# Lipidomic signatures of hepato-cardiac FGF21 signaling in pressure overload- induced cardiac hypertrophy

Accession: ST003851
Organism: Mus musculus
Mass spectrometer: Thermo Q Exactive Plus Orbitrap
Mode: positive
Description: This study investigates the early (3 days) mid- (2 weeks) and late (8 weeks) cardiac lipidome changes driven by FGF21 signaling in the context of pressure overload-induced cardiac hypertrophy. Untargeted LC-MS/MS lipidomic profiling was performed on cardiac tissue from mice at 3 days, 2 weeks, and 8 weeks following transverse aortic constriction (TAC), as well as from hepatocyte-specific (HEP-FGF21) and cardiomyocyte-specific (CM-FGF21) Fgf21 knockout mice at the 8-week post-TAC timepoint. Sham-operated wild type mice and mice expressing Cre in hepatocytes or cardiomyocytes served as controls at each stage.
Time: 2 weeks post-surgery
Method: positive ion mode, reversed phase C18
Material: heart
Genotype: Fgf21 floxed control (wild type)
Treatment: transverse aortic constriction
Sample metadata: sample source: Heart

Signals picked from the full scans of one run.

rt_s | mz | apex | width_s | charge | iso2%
811 | 845.6726 | 1.8e5 | 18 | - | -
811 | 601.5188 | 1.2e5 | 8 | - | -
811 | 256.2630 | 7.8e4 | 218 | - | -
813 | 848.6147 | 1.8e6 | 8 | 1 | -
813 | 900.7155 | 3.0e5 | 8 | - | -
813 | 542.5656 | 2.3e5 | 35 | - | -
813 | 843.6494 | 2.3e5 | 19 | - | -
813 | 892.6552 | 2.3e5 | 14 | - | -
813 | 770.6426 | 1.5e5 | 15 | - | -
813 | 246.2424 | 7.7e4 | 37 | - | -
815 | 866.6628 | 1.7e6 | 8 | 1 | -
815 | 892.6783 | 1.4e6 | 8 | 1 | -
815 | 846.6210 | 4.9e5 | 15 | 1 | -
815 | 762.6372 | 3.1e5 | 11 | 1 | -
815 | 919.6971 | 1.4e5 | 12 | - | -
815 | 332.2431 | 7.0e4 | 47 | - | -
817 | 758.6066 | 1.8e6 | 6 | 1 | -
817 | 748.5861 | 1.4e6 | 8 | - | -
817 | 832.6645 | 7.6e5 | 10 | - | -
817 | 796.5832 | 6.9e5 | 6 | - | -
817 | 626.6083 | 3.1e5 | 8 | - | -
817 | 638.6079 | 2.2e5 | 20 | - | -
817 | 669.5424 | 2.2e5 | 11 | - | -
817 | 742.6198 | 7.4e4 | 11 | - | -
819 | 744.5912 | 3.3e5 | 11 | - | -
819 | 732.6266 | 1.9e5 | 16 | 1 | -
819 | 779.5942 | 1.7e5 | 57 | - | -
819 | 869.6629 | 1.5e5 | 8 | - | -
819 | 756.6359 | 1.4e5 | 10 | - | -
819 | 460.2688 | 1.2e5 | 46 | - | -
819 | 304.2114 | 9.4e4 | 67 | - | -
821 | 824.6160 | 1.9e6 | 6 | 1 | -
821 | 850.6311 | 1.2e6 | 10 | 1 | -
821 | 811.6678 | 4.0e5 | 8 | 1 | -
821 | 865.6488 | 1.2e5 | 13 | - | -
821 | 626.6471 | 1.1e5 | 62 | - | -
823 | 904.6787 | 7.6e5 | 7 | 1 | -
823 | 909.7076 | 4.1e5 | 8 | 1 | -
823 | 849.6799 | 2.3e5 | 8 | - | -
823 | 901.7198 | 1.6e5 | 19 | - | -
825 | 902.6987 | 2.7e5 | 7 | 1 | -
825 | 522.5970 | 1.2e5 | 43 | - | -
826 | 859.7370 | 1.0e6 | 6 | 1 | -
826 | 833.7091 | 1.0e6 | 6 | 1 | 16
826 | 826.6293 | 5.9e5 | 8 | 1 | -
826 | 858.6373 | 5.1e5 | 5 | 1 | -
826 | 420.3185 | 1.1e5 | 7 | - | -
826 | 172.1524 | 7.6e4 | 65 | - | -
828 | 804.6471 | 1.1e6 | 10 | 1 | -
828 | 876.6845 | 2.5e5 | 8 | 1 | -
828 | 894.6944 | 2.2e5 | 8 | 1 | -
828 | 888.7151 | 1.8e5 | 5 | - | -
828 | 853.6860 | 9.4e4 | 8 | - | -
828 | 708.4956 | 8.4e4 | 23 | - | -
829 | 832.6210 | 1.0e6 | 5 | 1 | -
829 | 680.7031 | 9.9e5 | 10 | 1 | -
829 | 808.6209 | 8.8e5 | 5 | 1 | -
829 | 593.5980 | 8.5e5 | 10 | 1 | -
829 | 862.6314 | 6.3e5 | 5 | 1 | -
829 | 694.7190 | 5.1e5 | 8 | 1 | -
829 | 721.5072 | 4.6e5 | 18 | 1 | -
829 | 651.6512 | 2.6e5 | 8 | - | -
829 | 770.6070 | 9.1e4 | 9 | - | -
830 | 512.5035 | 9.9e4 | 45 | - | -
832 | 666.6403 | 9.3e5 | 6 | 1 | -
832 | 694.4960 | 1.9e5 | 30 | 1 | -
832 | 860.6372 | 1.3e5 | 14 | 1 | -
832 | 597.6128 | 8.7e4 | 36 | - | -
832 | 297.2419 | 8.3e4 | 245 | - | -
832 | 742.6207 | 8.1e4 | 14 | - | -
832 | 685.4361 | 8.1e4 | 11 | - | -
832 | 302.1957 | 8.0e4 | 77 | - | -
832 | 908.6444 | 7.8e4 | 6 | - | -
832 | 346.2583 | 7.1e4 | 13 | - | -
833 | 722.5275 | 1.5e6 | 35 | 1 | 12
833 | 640.6247 | 1.3e6 | 7 | 1 | -
833 | 550.6283 | 4.3e5 | 66 | - | -
833 | 880.6791 | 3.3e5 | 8 | 1 | -
833 | 225.2090 | 2.7e5 | 14 | - | -
833 | 652.5881 | 1.4e5 | 8 | - | -
833 | 330.2274 | 7.7e4 | 73 | - | -
833 | 394.2796 | 7.2e4 | 10 | - | -
835 | 776.6535 | 1.9e6 | 12 | 1 | 13
835 | 732.5912 | 1.5e6 | 6 | 1 | -
835 | 820.6637 | 1.4e6 | 6 | 1 | -
835 | 780.6718 | 1.0e6 | 6 | - | -
835 | 832.2408 | 9.0e5 | 5 | - | -
835 | 596.5982 | 8.7e5 | 6 | 1 | -
835 | 708.5118 | 7.1e5 | 35 | 1 | 15
835 | 680.4804 | 4.8e5 | 59 | 1 | -
835 | 736.5434 | 3.8e5 | 37 | 1 | -
835 | 780.5887 | 3.0e5 | 9 | 1 | -
835 | 810.6362 | 2.7e5 | 8 | - | -
835 | 227.2060 | 9.2e4 | 9 | - | -
835 | 213.1904 | 7.0e4 | 10 | - | -
837 | 802.6703 | 1.4e6 | 10 | 1 | 12
837 | 624.6404 | 1.3e6 | 42 | 1 | -
837 | 830.7077 | 1.1e6 | 5 | - | -
837 | 660.6287 | 4.6e5 | 4 | - | -
837 | 852.6873 | 3.7e5 | 9 | 1 | -
